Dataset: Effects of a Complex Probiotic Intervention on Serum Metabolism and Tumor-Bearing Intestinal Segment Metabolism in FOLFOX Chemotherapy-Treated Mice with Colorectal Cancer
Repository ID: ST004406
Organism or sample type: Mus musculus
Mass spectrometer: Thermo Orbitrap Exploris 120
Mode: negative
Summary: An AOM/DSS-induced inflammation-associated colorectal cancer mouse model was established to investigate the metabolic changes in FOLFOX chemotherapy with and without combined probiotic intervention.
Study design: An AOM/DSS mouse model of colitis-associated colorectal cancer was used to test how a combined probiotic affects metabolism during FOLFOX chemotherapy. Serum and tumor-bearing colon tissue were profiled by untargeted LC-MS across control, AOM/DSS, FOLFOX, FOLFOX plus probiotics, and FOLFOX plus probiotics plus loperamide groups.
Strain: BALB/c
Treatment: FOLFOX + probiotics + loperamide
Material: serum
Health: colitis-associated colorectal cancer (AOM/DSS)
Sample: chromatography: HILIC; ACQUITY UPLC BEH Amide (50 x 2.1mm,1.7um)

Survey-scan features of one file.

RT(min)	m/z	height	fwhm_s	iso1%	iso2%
2.01	134.865	2.7e5	2	-	-
2.01	187.097	1.6e5	3	-	-
2.02	151.061	9.1e5	3	-	-
2.02	395.099	8.3e5	4	-	-
2.02	186.113	6.4e5	3	-	-
2.02	588.259	3.5e5	2	-	-
2.02	528.285	3.3e5	3	-	-
2.02	462.255	3.2e5	4	-	-
2.02	762.583	2.8e5	4	-	-
2.02	256.093	2.8e5	5	-	-
2.03	526.312	1.5e6	3	-	-
2.03	570.339	7.8e5	3	-	-
2.03	461.247	5.3e5	4	-	-
2.03	582.341	4.9e5	3	-	-
2.03	247.012	4.8e5	3	-	-
2.03	617.272	3.3e5	5	-	-
2.03	463.262	2.3e5	3	-	-
2.03	644.310	2.1e5	3	-	-
2.04	608.355	1.6e6	5	27	-
2.04	905.560	1.5e6	3	45	-
2.04	929.559	1.2e6	3	47	-
2.04	249.078	1.1e6	3	-	-
2.04	92.034	8.5e5	3	-	-
2.04	516.321	8.2e5	3	-	-
2.04	543.339	6.6e5	3	-	-
2.04	474.261	3.5e5	3	-	-
2.04	217.052	3.1e5	5	-	-
2.04	223.038	2.9e5	3	-	-
2.04	275.057	2.4e5	3	-	-
2.04	951.537	2.3e5	3	-	-
2.04	187.001	2.3e5	9	-	-
2.04	581.264	2.3e5	3	-	-
2.06	564.290	1.1e6	3	-	-
2.06	537.254	1.0e6	3	40	-
2.06	510.235	9.0e5	3	-	-
2.06	553.228	7.7e5	3	-	-
2.06	267.072	6.2e5	4	-	-
2.06	464.313	4.5e5	3	-	-
2.06	174.001	3.4e5	8	-	-
2.06	146.982	3.1e5	7	-	-
2.06	943.510	2.3e5	4	-	-
2.06	219.009	1.9e5	6	-	-
2.07	923.501	1.3e6	4	63	-
2.07	291.056	1.0e6	4	21	12
2.07	925.514	9.3e5	3	44	-
2.07	610.371	7.0e5	5	34	-
2.07	927.535	6.2e5	4	-	-
2.07	288.985	3.4e5	6	-	-
2.07	279.998	1.3e5	6	-	-
2.07	352.123	1.2e5	5	-	-
2.07	298.988	1.1e5	5	-	-
2.08	92.034	1.9e6	3	-	-
2.08	901.541	1.1e6	3	56	-
2.08	195.810	1.1e6	5	-	-
2.08	115.020	1.0e6	4	-	-
2.08	71.013	9.8e5	5	-	-
2.08	179.055	7.1e5	5	-	-
2.08	270.974	5.1e5	6	-	-
2.08	255.821	2.7e5	4	-	-
2.08	252.979	2.6e5	5	-	-
2.08	114.024	1.9e5	8	-	-
2.08	201.801	1.7e5	4	-	-
2.08	121.943	1.7e5	5	-	-
2.08	874.615	1.2e5	6	-	-
2.08	172.018	1.2e5	6	-	-
2.09	438.297	1.9e6	3	21	-
2.09	197.807	1.3e6	5	-	-
2.09	672.349	9.0e5	3	43	-
2.09	199.804	7.6e5	4	-	-
2.09	791.589	5.0e5	5	61	-
2.09	397.072	3.6e5	3	-	-
2.09	642.339	3.0e5	3	-	-
2.09	846.582	2.1e5	5	-	-
2.09	448.178	2.1e5	5	-	-
2.09	257.818	2.0e5	5	-	-
2.09	925.747	1.8e5	5	-	-
2.09	189.054	1.6e5	6	-	-
2.09	326.004	1.6e5	5	-	-
2.09	189.975	1.3e5	7	-	-
2.10	144.066	1.1e6	3	-	-
2.10	377.195	7.5e5	3	-	-
2.10	190.051	4.4e5	6	-	-
2.11	648.349	4.5e5	3	-	-
2.11	277.023	4.5e5	8	-	-
2.11	305.142	2.9e5	4	-	-
2.11	227.201	1.8e5	60	-	-
2.11	187.058	1.6e5	5	-	-
2.12	295.129	4.7e5	3	-	-
2.12	618.339	4.4e5	3	44	24
2.12	389.289	1.6e5	59	-	-
2.12	330.202	1.0e5	3	-	-
2.12	75.008	8.4e4	9	-	-
2.12	246.980	7.2e4	30	-	-
2.13	171.027	7.7e5	6	-	-
2.13	142.050	3.4e5	3	-	-
2.13	273.170	2.1e5	4	-	-
2.13	112.051	1.3e5	14	-	-
2.13	261.045	1.2e5	4	-	-
2.13	205.159	8.3e4	7	-	-
2.13	231.035	7.2e4	6	-	-
2.13	389.036	7.1e4	4	-	-
2.14	598.370	9.9e5	3	36	-
2.14	628.381	4.9e5	3	-	-
2.14	119.946	2.6e5	16	-	-
2.14	248.081	1.7e5	3	-	-
2.14	1003.021	1.6e5	3	-	-
2.14	601.345	1.4e5	2	-	-
2.14	762.582	1.3e5	9	32	-
2.14	295.227	1.3e5	43	-	-
2.14	121.029	1.1e5	18	-	-
2.14	275.057	1.0e5	4	-	-
2.14	241.092	9.4e4	3	-	-
2.14	220.178	6.1e4	23	-	-
2.14	214.995	5.0e4	6	-	-
2.14	413.289	4.9e4	9	-	-
2.14	153.992	4.5e4	14	-	-
2.14	723.494	3.3e4	10	-	-
2.16	516.271	7.8e5	3	24	-
2.16	151.061	4.6e5	6	-	-
2.16	103.034	3.1e5	5	-	-
2.16	131.071	2.2e5	3	-	-
2.16	158.060	2.1e5	7	-	-
2.16	816.573	2.0e5	14	51	-
2.16	683.099	1.2e5	39	-	-
2.16	233.077	7.6e4	3	-	-
2.16	142.020	7.3e4	7	-	-
2.16	840.573	6.7e4	9	-	-
2.16	581.363	6.3e4	4	-	-
2.16	186.087	6.2e4	5	-	-
2.16	619.455	6.2e4	5	-	-
2.16	127.897	6.0e4	11	-	-
2.16	281.174	6.0e4	6	-	-
2.16	133.031	5.5e4	8	-	-
2.16	113.035	5.4e4	7	-	-
2.16	909.545	5.4e4	7	-	-
2.16	90.009	5.2e4	7	-	-
2.16	872.690	4.8e4	5	-	-
2.16	164.071	3.3e4	6	-	-
2.17	155.009	4.5e5	3	-	-
2.17	296.072	3.9e5	4	-	-
2.17	111.019	3.4e5	3	-	-
2.17	594.339	2.2e5	3	36	-
2.17	844.604	2.0e5	12	40	-
2.17	216.980	1.9e5	3	-	-
2.17	269.053	1.8e5	4	-	-
2.17	303.126	1.5e5	6	-	-
2.17	97.040	1.4e5	6	-	-
2.17	864.573	1.3e5	9	59	-
2.17	165.837	1.3e5	12	-	-
2.17	624.350	9.2e4	3	-	-
2.17	328.235	7.9e4	15	-	-
2.17	223.027	4.5e4	44	-	-
2.17	311.167	3.0e4	6	-	-
2.18	91.028	7.1e5	3	-	-
2.18	231.027	4.7e5	4	-	-
2.18	239.986	2.2e5	3	-	-
2.18	445.076	1.6e5	4	-	-
2.18	233.154	1.1e5	20	-	-
2.18	271.050	7.6e4	3	-	-
2.18	242.175	6.2e4	4	-	-
2.18	148.970	5.5e4	11	-	-
2.18	819.591	4.8e4	9	-	-
2.18	239.059	4.6e4	6	-	-
2.18	151.948	4.6e4	11	-	-
2.18	250.144	4.5e4	7	-	-
2.18	160.061	4.3e4	6	-	-
2.18	295.190	4.1e4	6	-	-
2.19	214.076	1.3e6	3	-	-
2.19	215.053	1.1e6	3	9	-
2.19	185.042	6.6e5	3	-	-
2.19	134.894	6.1e5	14	-	-
2.19	147.066	4.5e5	3	-	-
2.19	511.326	4.4e5	3	-	-
2.19	570.339	4.2e5	4	28	-
2.19	283.190	2.3e5	4	16	-
2.19	136.891	2.3e5	15	-	-
2.19	497.309	2.3e5	4	32	-
2.19	261.028	2.2e5	3	-	-
2.19	245.083	1.6e5	3	-	-
2.19	291.038	1.4e5	3	-	-
2.19	443.255	1.3e5	3	-	-
2.19	230.072	1.2e5	2	-	-
2.19	241.118	1.2e5	3	-	-
2.19	600.349	6.8e4	3	-	-
2.19	208.985	6.2e4	13	-	-
2.19	110.024	5.9e4	5	-	-
2.19	85.029	5.3e4	10	-	-
2.19	222.951	5.2e4	24	-	-
2.19	265.074	4.3e4	5	-	-
2.19	893.607	4.0e4	8	-	-
2.19	137.891	3.1e4	6	-	-
2.20	141.016	1.2e6	8	-	-
2.20	287.057	5.5e5	3	-	-
2.20	129.019	1.1e5	16	-	-
2.20	596.354	9.8e4	3	-	-
2.20	154.947	8.9e4	15	-	-
2.20	135.894	8.1e4	12	-	-
2.20	467.300	7.3e4	4	-	-
2.20	231.067	7.1e4	6	-	-
2.20	133.050	5.0e4	6	-	-
2.20	255.018	4.2e4	25	-	-
2.20	111.008	4.0e4	10	-	-
2.20	125.035	3.5e4	9	-	-
2.20	84.990	2.4e4	6	-	-
2.21	246.991	4.1e5	2	-	-
2.21	496.303	3.5e5	3	-	-
2.21	109.040	2.7e5	8	-	-
2.21	257.175	1.9e5	4	-	-
2.21	255.159	1.6e5	4	-	-
2.21	163.839	1.1e5	10	-	-
2.21	245.894	6.0e4	15	-	-
2.21	237.185	5.7e4	4	-	-
2.21	144.045	5.5e4	8	-	-
2.21	138.019	5.1e4	9	-	-
2.21	146.024	4.1e4	21	-	-
2.21	671.463	3.7e4	10	-	-
2.21	556.265	3.6e4	4	-	-
2.21	143.107	3.3e4	17	-	-
2.21	253.021	2.5e4	15	-	-
2.23	302.054	5.6e5	3	-	-
2.23	277.110	1.9e5	3	-	-
2.23	279.126	1.9e5	3	-	-
2.23	243.898	1.6e5	17	-	-
2.23	818.588	1.2e5	14	-	-
2.23	190.858	1.2e5	14	-	-
2.23	225.926	1.1e5	17	-	-
2.23	173.025	8.0e4	6	-	-
2.23	868.604	7.9e4	10	-	-
2.23	157.011	7.6e4	4	-	-
2.23	232.997	5.3e4	5	-	-
2.23	167.836	5.2e4	10	-	-
2.23	186.034	4.5e4	4	-	-
2.23	171.831	4.2e4	10	-	-
2.23	240.035	4.1e4	17	-	-
2.23	182.988	4.0e4	37	-	-
2.23	120.020	3.7e4	9	-	-
2.24	235.038	1.5e5	3	-	-
2.24	117.055	1.5e5	4	-	-
2.24	165.076	5.7e4	4	-	-
2.24	114.936	3.7e4	14	-	-
2.24	249.987	3.0e4	5	-	-
2.24	296.230	2.3e4	22	-	-
2.25	215.072	1.5e6	3	-	-
2.25	73.029	8.4e5	2	-	-
2.25	214.076	3.6e5	3	-	-
2.25	540.329	1.7e5	4	-	-
2.25	162.939	1.3e5	30	-	-
2.25	747.563	7.4e4	4	-	-
2.25	263.094	6.4e4	4	-	-
2.25	509.238	6.2e4	3	-	-
2.25	169.833	6.1e4	13	-	-
2.25	207.050	3.8e4	7	-	-
2.25	219.845	2.6e4	6	-	-
2.25	437.289	2.5e4	22	-	-
2.26	209.948	7.3e5	15	15	16
2.26	202.987	1.9e5	6	-	-
2.26	568.360	1.7e5	5	27	-
2.26	387.237	1.1e5	4	-	-
2.26	158.118	1.1e5	4	-	-
2.26	802.557	9.2e4	4	46	-
2.26	188.971	7.6e4	4	-	-
2.26	288.083	7.0e4	3	-	-
2.26	189.112	6.3e4	3	-	-
2.26	830.587	5.9e4	4	-	-
2.26	395.099	5.6e4	3	-	-
2.26	278.054	5.6e4	3	-	-
2.26	171.946	4.7e4	6	-	-
2.26	332.109	4.6e4	3	-	-
2.26	142.975	4.5e4	6	-	-
2.26	804.571	4.4e4	3	-	-
2.26	302.098	3.9e4	4	-	-
2.26	94.925	2.9e4	4	-	-
2.26	171.056	2.8e4	16	-	-
2.26	161.913	2.3e4	21	-	-
2.27	306.057	1.8e6	4	10	2
2.27	328.039	8.6e5	4	10	-
2.27	242.077	7.8e5	4	11	-
2.27	109.040	2.5e5	3	-	-
2.27	344.012	1.9e5	4	-	-
2.27	153.030	1.8e5	4	-	-
2.27	127.001	1.8e5	7	-	-
2.27	487.130	1.6e5	3	-	-
2.27	301.020	1.6e5	4	-	-
2.27	183.040	1.3e5	3	-	-
2.27	188.092	9.9e4	3	-	-
2.27	355.075	7.8e4	3	-	-
2.27	350.064	6.4e4	3	-	-
2.27	509.112	6.1e4	2	-	-
2.27	274.104	6.0e4	18	-	-
2.27	584.389	5.9e4	3	-	-
2.27	187.009	5.8e4	4	-	-
2.27	316.993	5.5e4	4	-	-
2.27	244.058	5.1e4	4	-	-
2.27	265.043	5.1e4	3	-	-
2.27	303.017	5.1e4	4	-	-
2.27	401.971	3.8e4	4	-	-
2.27	278.220	2.9e4	12	-	-
2.27	274.061	2.4e4	4	-	-
2.27	130.014	2.3e4	18	-	-
2.29	570.376	7.7e4	3	-	-
2.29	249.185	5.6e4	3	-	-
2.29	325.064	3.5e4	3	-	-
2.30	393.263	1.1e5	4	-	-
2.30	192.855	7.6e4	13	-	-
2.30	871.688	7.2e4	6	51	-
2.30	308.000	3.7e4	21	-	-
2.30	213.882	2.7e4	5	-	-
2.31	556.360	1.4e5	3	-	-
2.31	170.833	6.4e4	14	-	-
2.31	346.140	5.3e4	4	-	-
2.31	172.830	4.3e4	7	-	-
2.31	255.046	4.0e4	27	-	-
2.31	206.020	2.6e4	12	-	-
2.31	231.035	2.4e4	14	-	-
2.31	869.671	2.4e4	5	-	-
2.32	141.016	1.4e6	3	-	-
2.32	98.024	6.0e5	5	-	-
2.32	357.213	3.8e5	3	16	-
2.32	307.154	5.2e4	5	-	-
2.32	263.164	3.7e4	5	-	-
2.32	195.932	3.3e4	16	-	-
2.32	857.673	3.3e4	5	-	-
2.34	843.657	1.9e5	3	65	-
2.34	119.035	1.7e5	13	-	-
2.34	217.052	1.7e5	9	-	-
2.34	220.064	2.7e4	3	-	-
2.34	308.088	2.5e4	10	-	-
2.34	246.096	2.3e4	9	-	-
2.35	841.642	8.6e4	3	-	-
2.35	357.134	4.8e4	4	-	-
2.35	172.957	3.9e4	35	-	-
2.35	216.980	2.3e4	3	-	-
2.36	230.996	3.0e5	4	-	-
2.36	277.073	2.5e5	11	12	-
2.36	283.256	7.9e4	7	-	-
2.36	276.076	6.6e4	10	-	-
2.36	410.199	6.5e4	3	-	-
2.36	267.159	3.1e4	5	-	-
2.36	265.074	2.4e4	19	-	-
2.37	98.024	7.5e5	3	-	-
2.37	257.175	1.2e5	6	14	-
2.37	815.625	1.0e5	3	-	-
2.37	463.264	9.3e4	3	-	-
2.37	269.175	9.2e4	5	-	-
2.37	216.035	5.7e4	10	-	-
2.37	345.137	5.6e4	4	-	-
2.37	686.329	5.6e4	3	-	-
2.37	223.169	3.6e4	5	-	-
2.37	227.103	2.8e4	5	-	-
2.37	172.097	2.5e4	5	-	-
2.37	381.227	2.4e4	6	-	-
2.39	141.016	1.6e6	4	-	-
2.39	412.215	4.2e4	3	-	-
2.40	642.361	2.9e4	3	-	-
2.40	192.958	2.5e4	18	-	-
2.40	213.882	2.2e4	10	-	-
2.41	220.082	4.8e4	7	-	-
2.42	283.077	1.6e6	6	9	2
2.42	188.082	5.6e5	4	10	-
2.42	256.058	4.1e5	7	10	32
2.42	251.078	4.9e4	5	-	-
2.42	280.103	2.8e4	5	-	-
2.44	215.032	6.6e5	10	-	-
2.44	242.051	5.3e5	10	7	3
2.44	285.093	3.1e5	4	-	-
2.44	982.526	2.0e5	2	54	-
2.44	386.200	2.0e5	3	19	-
2.44	690.289	1.5e5	2	-	-
2.44	258.074	1.2e5	4	-	-
2.44	986.557	9.3e4	3	-	-
2.44	224.803	2.6e4	20	-	-
2.45	141.016	1.7e6	4	-	-
2.45	103.035	8.2e5	10	-	-
2.45	217.029	2.1e5	10	-	-
2.45	531.277	7.8e4	3	-	-
2.45	222.098	7.1e4	4	-	-
2.45	236.078	5.5e4	4	-	-
2.45	315.069	4.0e4	6	-	-
2.45	273.090	3.9e4	4	-	-
2.45	175.097	2.7e4	3	-	-
2.45	144.103	2.3e4	4	-	-
2.46	130.050	5.3e5	4	6	-
2.46	384.184	4.3e5	3	21	-
2.46	253.092	3.3e5	4	-	-
2.46	643.287	3.1e5	3	-	-
2.46	132.867	2.4e5	26	-	-
2.46	193.071	1.9e5	4	-	-
2.46	134.865	1.6e5	30	-	-
2.46	646.321	1.2e5	4	-	-
2.46	236.004	1.1e5	29	-	-
2.46	136.863	7.5e4	29	-	-
2.46	217.877	5.8e4	21	-	-
2.46	367.104	4.9e4	8	-	-
2.46	244.018	2.4e4	16	-	-
2.47	599.318	5.6e5	2	28	-
2.47	202.108	1.3e5	3	-	-
2.47	316.061	9.0e4	11	-	-
2.47	530.278	4.6e4	5	-	-
2.47	240.046	3.3e4	16	-	-
2.47	277.103	2.9e4	4	-	-
